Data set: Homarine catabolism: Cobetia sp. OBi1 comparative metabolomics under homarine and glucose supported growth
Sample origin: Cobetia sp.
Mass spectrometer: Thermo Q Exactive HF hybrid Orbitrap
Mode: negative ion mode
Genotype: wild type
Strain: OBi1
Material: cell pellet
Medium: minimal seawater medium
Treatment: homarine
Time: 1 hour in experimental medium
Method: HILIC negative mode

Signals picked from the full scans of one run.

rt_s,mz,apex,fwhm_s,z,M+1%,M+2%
114,145.051,3.7e5,11,-,-,-
117,61.987,2.6e6,7,-,-,-
118,112.998,3.9e5,14,-,-,-
120,115.075,4.7e6,6,1,6,-
122,96.959,1.3e6,5,-,-,-
124,138.019,4.4e5,11,1,8,-
129,135.044,5.5e5,5,-,-,-
132,92.024,3.7e5,14,-,-,-
133,61.987,3.0e6,9,-,-,-
133,169.008,4.4e5,6,-,-,-
135,237.124,5.5e5,25,1,13,-
136,106.040,4.9e6,8,1,5,-
136,101.060,2.9e6,4,1,5,-
136,91.021,2.5e6,5,-,-,-
136,132.056,4.1e5,8,-,-,-
137,209.045,3.1e6,4,1,9,-
137,121.028,1.8e6,3,1,8,-
137,103.039,7.2e5,4,-,-,-
137,357.062,6.9e5,3,-,-,-
137,178.026,6.5e5,3,-,-,-
137,159.102,3.6e5,4,-,-,-
139,85.028,3.7e5,105,-,-,-
142,75.008,4.8e5,18,-,-,-
143,172.957,1.9e6,110,-,-,-
143,116.927,5.8e5,22,-,-,-
143,154.946,5.6e5,110,-,-,-
143,87.044,3.6e5,229,-,-,-
144,166.053,1.5e6,325,-,-,-
144,337.906,4.4e5,53,-,-,-
147,114.935,6.4e5,245,-,-,-
150,96.959,1.3e6,20,-,-,-
152,124.990,1.0e6,20,1,3,5
165,125.035,1.0e6,34,1,7,-
165,112.998,4.3e5,54,1,6,-
166,61.987,2.7e6,30,-,-,-
175,106.040,5.0e6,4,-,-,-
175,91.029,5.5e5,4,-,-,-
175,65.013,5.4e5,4,-,-,-
175,82.040,5.0e5,4,-,-,-
175,132.056,4.8e5,4,-,-,-
175,92.024,3.9e5,4,-,-,-
175,61.001,3.4e5,107,-,-,-
181,128.034,3.5e5,146,-,-,-
183,129.060,7.0e6,19,1,5,1
184,106.040,6.5e6,7,-,-,-
184,109.040,9.8e5,7,1,6,-
184,107.035,8.7e5,7,-,-,-
184,132.056,4.9e5,7,-,-,-
184,145.051,3.7e5,7,-,-,-
184,120.056,3.4e5,7,-,-,-
186,116.927,5.3e5,51,-,-,-
187,65.013,8.8e5,6,-,-,-
187,82.040,7.5e5,6,-,-,-
187,92.024,5.9e5,7,-,-,-
187,68.013,4.1e5,6,-,-,-
187,107.043,3.9e5,7,-,-,-
190,61.987,2.7e6,13,-,-,-
192,132.056,4.8e5,4,-,-,-
195,75.008,5.5e5,53,-,-,-
202,92.024,4.9e5,5,-,-,-
203,106.040,6.2e6,5,1,5,-
203,107.035,8.7e5,6,-,-,-
203,65.013,7.7e5,5,-,-,-
203,91.029,7.3e5,5,-,-,-
203,132.056,4.6e5,5,-,-,-
203,145.051,3.3e5,5,-,-,-
203,120.056,3.2e5,6,-,-,-
206,96.959,3.9e5,12,-,-,-
209,186.006,4.5e5,22,-,-,-
209,65.013,4.2e5,6,-,-,-
210,93.033,3.4e5,69,1,9,-
212,61.987,2.4e6,10,-,-,-
213,75.008,5.5e5,41,-,-,-
216,158.045,2.1e6,38,1,7,-
216,112.998,3.7e5,15,-,-,-
217,107.035,7.9e5,8,-,-,-
217,96.959,4.6e5,4,-,-,-
218,106.040,4.4e6,12,1,5,-
218,87.008,5.8e5,14,-,-,-
218,132.056,4.0e5,8,1,9,-
221,87.008,6.2e5,9,1,5,-
222,92.024,3.7e5,4,-,-,-
224,96.976,7.1e5,183,-,-,-
228,109.040,6.1e5,26,-,-,-
230,61.987,2.5e6,27,-,-,-
230,101.023,3.2e5,18,-,-,-
231,111.019,1.5e6,17,1,5,-
232,96.959,4.9e5,18,-,-,-
237,116.927,4.2e5,5,-,-,-
238,189.033,9.3e5,48,-,-,-
242,116.927,4.2e5,18,-,-,-
249,300.870,6.3e5,7,-,-,-
250,106.040,5.0e6,4,-,-,-
250,132.056,4.8e5,4,-,-,-
254,114.935,4.8e5,29,-,-,-
254,101.023,3.8e5,29,-,-,-
255,84.008,4.5e5,52,-,-,-
255,205.159,3.8e5,496,-,-,-
256,95.979,1.1e6,263,-,-,-
256,226.830,5.2e5,30,-,-,-
